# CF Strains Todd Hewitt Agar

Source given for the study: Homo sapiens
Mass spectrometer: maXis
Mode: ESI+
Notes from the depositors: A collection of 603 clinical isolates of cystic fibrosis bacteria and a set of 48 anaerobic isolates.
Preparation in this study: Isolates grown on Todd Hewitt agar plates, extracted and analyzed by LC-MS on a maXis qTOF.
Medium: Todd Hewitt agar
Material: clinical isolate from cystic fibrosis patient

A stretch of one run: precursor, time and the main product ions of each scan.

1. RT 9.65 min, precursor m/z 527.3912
peak_mz = np.array([83.0492, 90.9782, 109.0658, 142.0528, 178.1638, 184.8878, 213.1624, 261.1004, 429.4109, 441.2564, 503.7509, 524.3271, 525.4155, 527.3915])
h = np.array([69, 82, 89, 82, 60, 62, 65, 55, 72, 58, 103, 60, 61, 999])

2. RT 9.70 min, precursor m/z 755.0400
peak_mz = np.array([97.0804, 117.0929, 175.1343, 185.1105, 186.1244, 215.1438, 235.1595, 244.1638, 320.2464, 331.2191, 414.6968, 473.2732, 535.3682, 617.5247])
h = np.array([308, 999, 511, 304, 464, 851, 254, 515, 277, 261, 308, 258, 246, 261])

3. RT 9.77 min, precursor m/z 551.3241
peak_mz = np.array([77.0806, 86.0929, 236.1269, 255.2171, 258.9974, 268.0978, 282.2900, 294.0703, 301.1346, 302.1428, 360.8267, 365.2050, 391.2813, 551.3232])
h = np.array([176, 162, 173, 152, 179, 184, 162, 160, 157, 235, 162, 162, 339, 999])

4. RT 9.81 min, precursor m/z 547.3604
peak_mz = np.array([81.0683, 157.0841, 158.0849, 159.0844, 171.0013, 173.0951, 173.1187, 189.0202, 196.0037, 260.1600, 303.8209, 413.2654, 414.2690, 493.1902])
h = np.array([122, 999, 149, 124, 108, 127, 140, 113, 147, 124, 106, 728, 418, 179])

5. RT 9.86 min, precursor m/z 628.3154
peak_mz = np.array([133.1027, 175.0361, 209.2192, 211.1704, 256.1581, 321.1473, 346.1612, 467.3716, 497.2769, 497.6831, 498.2818, 499.2873, 626.4108, 628.3235])
h = np.array([103, 145, 115, 117, 111, 107, 129, 107, 999, 105, 717, 330, 113, 271])

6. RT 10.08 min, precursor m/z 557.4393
peak_mz = np.array([82.9460, 115.0928, 141.1305, 146.9155, 184.8924, 188.0324, 204.1552, 212.1018, 220.9559, 239.0658, 351.2325, 523.3996, 555.3979, 557.4401])
h = np.array([121, 106, 104, 106, 111, 117, 104, 115, 102, 115, 135, 139, 149, 999])

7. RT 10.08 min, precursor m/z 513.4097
peak_mz = np.array([80.9503, 102.0953, 109.1074, 134.0241, 231.2650, 256.2632, 283.2621, 284.2697, 311.2895, 465.2600, 469.3166, 511.3302, 511.3594, 513.4099])
h = np.array([101, 107, 104, 112, 109, 419, 225, 143, 261, 101, 116, 112, 106, 999])

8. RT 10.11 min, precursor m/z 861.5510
peak_mz = np.array([415.1764, 416.1804, 471.2392, 472.2384, 527.3015, 528.3048, 563.2324, 581.2416, 582.2493, 619.2889, 637.3105, 694.3600, 731.4118, 861.5559])
h = np.array([574, 228, 722, 479, 999, 167, 284, 358, 200, 243, 233, 215, 171, 168])

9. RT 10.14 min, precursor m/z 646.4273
peak_mz = np.array([97.0650, 98.9919, 115.0777, 157.1245, 185.1136, 206.1414, 233.1767, 235.1600, 293.1989, 302.9975, 309.2231, 371.2367, 438.3016, 646.4293])
h = np.array([172, 198, 198, 320, 198, 198, 265, 306, 195, 189, 178, 315, 184, 999])

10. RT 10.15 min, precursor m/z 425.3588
peak_mz = np.array([86.0930, 137.1046, 184.8889, 235.9163, 255.8337, 263.2765, 331.8548, 351.2137, 364.4232, 371.2132, 381.3053, 417.2430, 422.3877, 425.3611])
h = np.array([66, 73, 198, 35, 37, 42, 69, 30, 32, 28, 72, 53, 43, 999])

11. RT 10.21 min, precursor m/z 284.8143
peak_mz = np.array([91.9708, 132.0430, 133.0523, 146.0606, 147.0640, 158.0559, 175.0637, 184.0709, 186.0554, 187.0574, 188.0716, 189.0772, 201.0800, 202.0826])
h = np.array([92, 117, 81, 209, 175, 83, 683, 90, 999, 146, 270, 124, 177, 92])

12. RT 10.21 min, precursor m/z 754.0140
peak_mz = np.array([87.0446, 88.0481, 145.0853, 162.9085, 186.1264, 200.1245, 203.1260, 229.1399, 258.1588, 287.1810, 309.1809, 316.7064, 408.2375, 617.5093])
h = np.array([545, 417, 561, 422, 353, 737, 978, 614, 369, 999, 395, 379, 577, 417])

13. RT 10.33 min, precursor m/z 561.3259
peak_mz = np.array([161.1423, 219.1747, 277.1405, 281.2893, 355.2864, 457.3485, 473.3086, 515.3243, 516.3244, 558.4424, 559.2534, 559.3777, 559.5161, 561.3249])
h = np.array([116, 133, 110, 112, 124, 137, 135, 194, 114, 114, 126, 600, 276, 999])

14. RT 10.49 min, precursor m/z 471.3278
peak_mz = np.array([90.9743, 96.0235, 117.0307, 143.0209, 204.0581, 289.1308, 317.1905, 336.8047, 408.2767, 425.2885, 431.3238, 432.3400, 469.1689, 471.3288])
h = np.array([118, 145, 90, 120, 93, 109, 128, 90, 88, 118, 105, 111, 124, 999])

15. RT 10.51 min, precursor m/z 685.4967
peak_mz = np.array([86.0984, 121.1045, 131.0670, 227.1746, 246.1185, 523.4580, 545.4750, 549.4892, 589.3341, 617.5037, 617.5697, 618.5164, 619.5174, 683.5887])
h = np.array([139, 242, 155, 176, 135, 139, 148, 178, 135, 999, 192, 367, 178, 137])

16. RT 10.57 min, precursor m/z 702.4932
peak_mz = np.array([87.0446, 101.0969, 117.0910, 133.0904, 157.1024, 157.1220, 186.1269, 235.1523, 335.1982, 561.4990, 562.4892, 659.3502, 699.4747, 700.4727])
h = np.array([618, 579, 524, 435, 401, 999, 401, 371, 356, 934, 845, 401, 524, 509])

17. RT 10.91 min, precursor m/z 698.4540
peak_mz = np.array([162.0474, 177.1226, 203.1257, 226.9500, 227.0159, 243.1555, 281.2991, 311.0186, 312.0431, 358.9865, 547.0039, 620.1791, 684.1974, 698.4512])
h = np.array([288, 307, 669, 451, 288, 283, 325, 335, 274, 279, 307, 321, 288, 999])

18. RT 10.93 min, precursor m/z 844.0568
peak_mz = np.array([87.0427, 200.1222, 203.1293, 244.1643, 258.1590, 261.1700, 316.2186, 399.3022, 553.3926, 617.5106, 677.4706, 841.5883, 842.0604, 844.0557])
h = np.array([498, 509, 494, 289, 328, 390, 285, 297, 339, 351, 332, 324, 289, 999])

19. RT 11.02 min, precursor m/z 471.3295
peak_mz = np.array([80.9467, 153.0502, 175.0336, 176.0344, 176.0648, 245.1063, 255.1539, 258.2689, 300.9799, 347.1353, 371.2479, 425.3183, 429.2714, 471.3294])
h = np.array([149, 226, 152, 231, 217, 179, 167, 167, 167, 193, 158, 217, 170, 999])

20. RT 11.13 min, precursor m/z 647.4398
peak_mz = np.array([140.0767, 188.1032, 192.0332, 196.0679, 210.0539, 213.0759, 293.1984, 519.4816, 535.3232, 536.3140, 537.3290, 537.3600, 645.4918, 647.4382])
h = np.array([156, 149, 154, 156, 154, 414, 173, 161, 261, 158, 224, 175, 229, 999])

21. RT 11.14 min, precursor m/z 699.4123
peak_mz = np.array([87.0495, 137.1322, 157.1208, 172.0086, 175.0300, 175.1272, 186.1177, 503.3823, 530.3748, 589.3140, 645.3726, 646.3822, 675.4900, 699.4137])
h = np.array([62, 56, 113, 56, 57, 60, 61, 67, 59, 62, 91, 58, 83, 999])

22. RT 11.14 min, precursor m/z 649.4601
peak_mz = np.array([158.9664, 186.9676, 211.0559, 262.7311, 279.2002, 424.2559, 425.2104, 535.3209, 537.3347, 589.4340, 604.9210, 616.9097, 647.4446, 649.4613])
h = np.array([168, 92, 136, 94, 118, 115, 156, 144, 160, 94, 119, 97, 728, 999])

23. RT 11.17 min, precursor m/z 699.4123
peak_mz = np.array([52.0007, 129.0966, 158.9632, 175.0367, 186.1504, 187.0683, 203.1307, 254.1700, 399.2377, 563.4958, 589.2950, 591.2993, 646.3624, 699.4091])
h = np.array([208, 171, 251, 168, 178, 166, 166, 186, 181, 349, 168, 173, 156, 999])

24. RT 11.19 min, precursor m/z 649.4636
peak_mz = np.array([110.1023, 177.0572, 185.0853, 211.0379, 213.0748, 362.2032, 477.3193, 523.2407, 535.3293, 537.3413, 589.4497, 645.1141, 647.4396, 649.4653])
h = np.array([131, 119, 126, 145, 316, 128, 131, 117, 256, 291, 117, 145, 610, 999])

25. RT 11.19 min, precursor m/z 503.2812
peak_mz = np.array([184.8846, 190.9112, 223.1273, 230.9841, 301.2043, 320.8700, 329.1232, 399.2338, 400.2404, 436.9832, 457.2765, 458.2775, 501.3761, 503.2833])
h = np.array([243, 153, 158, 150, 158, 128, 130, 208, 170, 153, 285, 278, 165, 999])

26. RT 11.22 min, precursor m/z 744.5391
peak_mz = np.array([133.0984, 186.1267, 187.0719, 291.1366, 321.1018, 618.5030, 630.4155, 640.3735, 701.4293, 701.5764, 702.4310, 729.1110, 742.5256, 744.5361])
h = np.array([122, 146, 126, 124, 126, 142, 152, 150, 445, 187, 179, 130, 126, 999])

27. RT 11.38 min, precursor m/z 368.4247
peak_mz = np.array([96.9262, 134.0198, 164.0578, 175.0330, 176.0613, 184.1599, 184.8869, 185.8938, 300.2155, 301.1773, 324.3294, 325.3265, 326.3276, 368.4277])
h = np.array([86, 106, 110, 110, 140, 114, 188, 99, 121, 93, 168, 270, 84, 999])

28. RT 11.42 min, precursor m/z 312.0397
peak_mz = np.array([72.9420, 97.1001, 107.9662, 139.1372, 157.0851, 175.0614, 176.0629, 184.8890, 184.9728, 229.9879, 230.1899, 267.2459, 269.1374, 296.1298])
h = np.array([753, 794, 753, 999, 890, 945, 876, 712, 684, 807, 698, 684, 821, 931])

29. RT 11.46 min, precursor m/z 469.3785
peak_mz = np.array([104.9706, 147.0021, 148.0282, 176.0659, 198.9639, 210.1749, 246.1155, 270.9699, 283.2663, 287.1719, 287.2045, 467.2255, 467.4017, 469.3759])
h = np.array([455, 559, 522, 686, 522, 522, 559, 507, 440, 790, 440, 544, 477, 999])

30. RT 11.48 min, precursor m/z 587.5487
peak_mz = np.array([165.0138, 175.0391, 176.0648, 200.9472, 210.0486, 218.9161, 226.9545, 235.2608, 253.8698, 278.2241, 312.3177, 395.9728, 488.3210, 587.5477])
h = np.array([97, 113, 99, 95, 111, 106, 137, 113, 104, 106, 128, 108, 117, 999])

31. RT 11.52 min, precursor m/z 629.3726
peak_mz = np.array([90.9783, 168.1720, 175.0293, 176.0686, 184.8808, 232.2242, 233.9146, 298.0313, 539.8443, 584.4271, 591.5323, 597.0617, 609.4780, 629.3704])
h = np.array([70, 79, 72, 71, 62, 68, 74, 65, 65, 64, 64, 61, 77, 999])

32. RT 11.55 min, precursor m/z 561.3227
peak_mz = np.array([90.9763, 270.0033, 282.2787, 357.1506, 368.2200, 451.3352, 458.8838, 461.3869, 515.3294, 519.6037, 536.8827, 559.3794, 559.5185, 561.3221])
h = np.array([163, 119, 139, 139, 127, 113, 125, 123, 214, 119, 137, 437, 781, 999])

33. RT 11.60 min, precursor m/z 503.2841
peak_mz = np.array([90.9753, 135.0025, 176.0608, 186.9083, 195.1338, 232.9883, 301.2075, 341.1830, 399.2365, 437.1907, 457.2808, 458.2856, 493.6944, 503.2809])
h = np.array([221, 147, 131, 140, 165, 147, 131, 140, 140, 165, 714, 183, 138, 999])

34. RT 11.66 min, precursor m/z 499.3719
peak_mz = np.array([90.9798, 158.9617, 162.0479, 162.9940, 175.0412, 177.0696, 227.0607, 246.1123, 271.1617, 273.1809, 274.1827, 294.0396, 457.2703, 457.3351])
h = np.array([212, 155, 141, 147, 175, 150, 141, 141, 192, 999, 412, 144, 200, 169])

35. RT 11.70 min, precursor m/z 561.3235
peak_mz = np.array([87.0473, 120.0849, 153.8084, 255.0678, 299.3022, 310.3061, 446.8108, 515.3188, 539.3312, 558.4301, 558.5053, 559.3767, 559.5194, 561.3259])
h = np.array([123, 121, 141, 143, 121, 199, 123, 240, 138, 132, 201, 884, 417, 999])

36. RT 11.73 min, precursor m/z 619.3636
peak_mz = np.array([229.1022, 242.2820, 246.8832, 334.0818, 339.3419, 389.1932, 488.4516, 539.8624, 573.3472, 574.3508, 594.3909, 599.8674, 617.4111, 619.3670])
h = np.array([106, 104, 102, 98, 106, 117, 111, 123, 113, 149, 134, 119, 181, 999])

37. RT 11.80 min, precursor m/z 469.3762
peak_mz = np.array([90.9781, 116.0500, 117.0587, 176.0645, 184.8900, 208.9631, 253.1346, 287.1781, 288.1920, 413.1839, 426.9793, 430.3254, 433.3079, 469.3831])
h = np.array([365, 484, 412, 428, 404, 357, 333, 357, 468, 460, 357, 460, 460, 999])

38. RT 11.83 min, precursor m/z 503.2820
peak_mz = np.array([92.0488, 99.0470, 162.0469, 172.0270, 172.1131, 176.0631, 179.1521, 184.8843, 185.1348, 241.0365, 437.2292, 457.2762, 501.0440, 503.2827])
h = np.array([117, 135, 137, 150, 139, 115, 121, 128, 123, 117, 137, 227, 119, 999])

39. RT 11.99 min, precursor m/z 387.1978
peak_mz = np.array([94.0626, 135.0409, 161.0187, 163.9785, 184.8855, 273.2065, 283.1495, 283.1839, 320.1437, 324.3250, 341.1969, 342.1863, 371.1599, 387.2019])
h = np.array([110, 157, 118, 107, 167, 128, 136, 118, 133, 107, 175, 128, 136, 999])

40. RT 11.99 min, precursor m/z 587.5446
peak_mz = np.array([158.9633, 183.1471, 250.9073, 310.2166, 358.3092, 362.1815, 362.2172, 418.2568, 448.8982, 473.4774, 474.3055, 480.1099, 585.8414, 587.5515])
h = np.array([119, 161, 125, 137, 129, 171, 177, 127, 123, 127, 362, 117, 125, 999])

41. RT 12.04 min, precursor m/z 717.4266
peak_mz = np.array([151.1144, 158.9641, 175.0387, 176.0653, 193.1591, 200.1240, 226.9512, 284.8214, 385.1692, 441.2235, 497.2796, 498.2773, 499.2798, 717.4263])
h = np.array([185, 172, 117, 154, 131, 108, 168, 117, 112, 118, 999, 254, 157, 207])

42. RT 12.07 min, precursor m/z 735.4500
peak_mz = np.array([87.0623, 97.1060, 131.8261, 134.0149, 158.9659, 176.0677, 189.0096, 288.1963, 301.2123, 315.2260, 429.2920, 589.3929, 733.4863, 735.4515])
h = np.array([117, 136, 180, 138, 146, 115, 140, 138, 127, 117, 134, 127, 159, 999])

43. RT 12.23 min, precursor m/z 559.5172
peak_mz = np.array([158.9670, 192.9575, 196.8763, 216.9265, 226.9515, 235.0778, 277.0481, 416.2660, 514.7631, 515.3159, 516.3248, 547.3396, 557.3422, 559.5154])
h = np.array([148, 84, 82, 82, 304, 106, 85, 81, 84, 130, 111, 80, 85, 999])

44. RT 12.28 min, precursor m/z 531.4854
peak_mz = np.array([90.9772, 135.0018, 158.9653, 161.0191, 176.0646, 177.0146, 226.9491, 230.1361, 284.2482, 305.9497, 354.3808, 435.2152, 517.2742, 531.4865])
h = np.array([240, 124, 134, 98, 178, 100, 100, 103, 132, 98, 100, 111, 98, 999])

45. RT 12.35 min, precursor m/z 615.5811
peak_mz = np.array([87.0440, 107.9707, 161.0115, 184.8841, 221.2225, 247.1278, 254.8879, 375.2430, 411.1197, 432.9501, 452.0003, 477.4012, 582.9162, 615.5822])
h = np.array([605, 495, 550, 596, 550, 504, 550, 541, 578, 504, 486, 504, 495, 999])

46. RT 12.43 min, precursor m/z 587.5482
peak_mz = np.array([156.9835, 162.0482, 177.0738, 216.9265, 218.9240, 226.9516, 243.9288, 371.1838, 374.2849, 382.9492, 417.2448, 584.4676, 584.8810, 587.5480])
h = np.array([118, 179, 112, 160, 137, 147, 124, 130, 135, 114, 149, 126, 112, 999])

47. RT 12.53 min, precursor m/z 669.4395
peak_mz = np.array([123.1170, 168.0693, 196.8653, 206.8915, 226.9509, 294.9481, 300.8253, 311.3055, 313.1933, 336.9778, 337.9236, 352.9640, 385.9697, 669.4368])
h = np.array([64, 66, 77, 76, 85, 60, 75, 61, 62, 60, 65, 70, 64, 999])

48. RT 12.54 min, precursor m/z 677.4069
peak_mz = np.array([135.0003, 200.9512, 270.9805, 312.0348, 324.3088, 402.8342, 435.3066, 478.9920, 492.9272, 509.4553, 552.3278, 572.4951, 675.4581, 677.4092])
h = np.array([162, 137, 153, 140, 135, 142, 142, 130, 135, 140, 149, 140, 162, 999])

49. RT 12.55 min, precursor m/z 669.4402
peak_mz = np.array([158.9655, 162.0472, 176.0655, 216.9174, 219.1691, 226.9518, 230.9812, 242.2838, 256.9069, 301.9985, 327.1141, 338.0586, 443.0592, 669.4404])
h = np.array([125, 72, 88, 64, 92, 199, 66, 69, 75, 67, 66, 69, 83, 999])

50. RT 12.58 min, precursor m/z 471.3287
peak_mz = np.array([134.0219, 175.0347, 176.0618, 200.9573, 232.9036, 246.1097, 271.1177, 280.9930, 336.9884, 337.1125, 371.2291, 403.1610, 415.3135, 471.3299])
h = np.array([106, 98, 108, 173, 134, 114, 122, 142, 92, 118, 98, 96, 104, 999])

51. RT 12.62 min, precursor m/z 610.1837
peak_mz = np.array([149.0472, 221.0835, 239.0959, 240.0979, 281.0507, 285.0092, 287.0087, 299.0648, 326.9645, 355.0718, 356.0710, 357.0649, 415.0376, 420.0018])
h = np.array([351, 358, 305, 207, 193, 520, 238, 622, 164, 999, 417, 332, 279, 207])

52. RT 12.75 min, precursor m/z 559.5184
peak_mz = np.array([90.9787, 149.0853, 158.9660, 226.9535, 231.9828, 233.9581, 256.2642, 288.9433, 354.3328, 377.0168, 513.4122, 515.3199, 516.3289, 559.5191])
h = np.array([119, 151, 125, 293, 117, 125, 136, 123, 119, 138, 121, 142, 153, 999])

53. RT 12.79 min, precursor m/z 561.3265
peak_mz = np.array([174.0514, 215.0302, 268.9778, 287.1543, 338.9507, 466.4101, 469.3059, 494.4193, 499.4045, 515.3252, 558.9711, 559.3806, 559.5206, 561.3218])
h = np.array([87, 118, 111, 83, 103, 96, 100, 83, 96, 138, 87, 638, 376, 999])

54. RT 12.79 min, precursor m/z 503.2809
peak_mz = np.array([163.0533, 168.9878, 230.9840, 272.9537, 299.1480, 333.2400, 399.2362, 447.2446, 457.2212, 457.2785, 458.2794, 501.2880, 501.4433, 503.2802])
h = np.array([83, 115, 87, 89, 95, 104, 161, 108, 91, 210, 87, 161, 121, 999])

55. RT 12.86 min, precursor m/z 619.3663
peak_mz = np.array([98.0448, 109.0992, 118.9746, 242.2856, 291.2246, 334.8497, 498.2814, 537.3938, 538.4050, 573.0558, 573.3624, 582.3730, 616.5692, 619.3651])
h = np.array([110, 110, 132, 106, 106, 136, 110, 202, 132, 125, 127, 162, 127, 999])

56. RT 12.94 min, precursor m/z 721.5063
peak_mz = np.array([206.8943, 214.1481, 216.9305, 217.1286, 284.0304, 312.0333, 346.2327, 378.9176, 439.2097, 495.2679, 607.3914, 663.4654, 685.4371, 699.4772])
h = np.array([105, 103, 132, 113, 114, 101, 132, 103, 111, 101, 116, 142, 999, 109])

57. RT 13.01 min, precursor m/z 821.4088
peak_mz = np.array([116.0822, 156.1431, 159.1221, 174.9361, 203.1422, 337.8092, 394.2411, 533.3235, 578.8510, 669.9623, 685.4336, 686.4370, 687.4477, 818.6526])
h = np.array([93, 91, 79, 90, 134, 78, 79, 84, 84, 87, 999, 495, 154, 246])

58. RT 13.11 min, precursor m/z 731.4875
peak_mz = np.array([184.9835, 282.1465, 380.6676, 443.1836, 664.4451, 685.2894, 685.4314, 686.4376, 687.4421, 688.4455, 688.5873, 689.4518, 704.4365, 727.9716])
h = np.array([22, 19, 19, 19, 22, 20, 84, 999, 781, 257, 19, 42, 22, 24])

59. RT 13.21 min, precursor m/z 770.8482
peak_mz = np.array([90.9783, 103.1282, 158.9645, 208.0047, 216.9193, 226.9508, 257.1740, 284.0062, 294.9395, 344.9273, 362.9260, 363.9287, 430.9121, 498.9041])
h = np.array([97, 72, 126, 71, 79, 999, 69, 64, 156, 82, 327, 107, 246, 142])
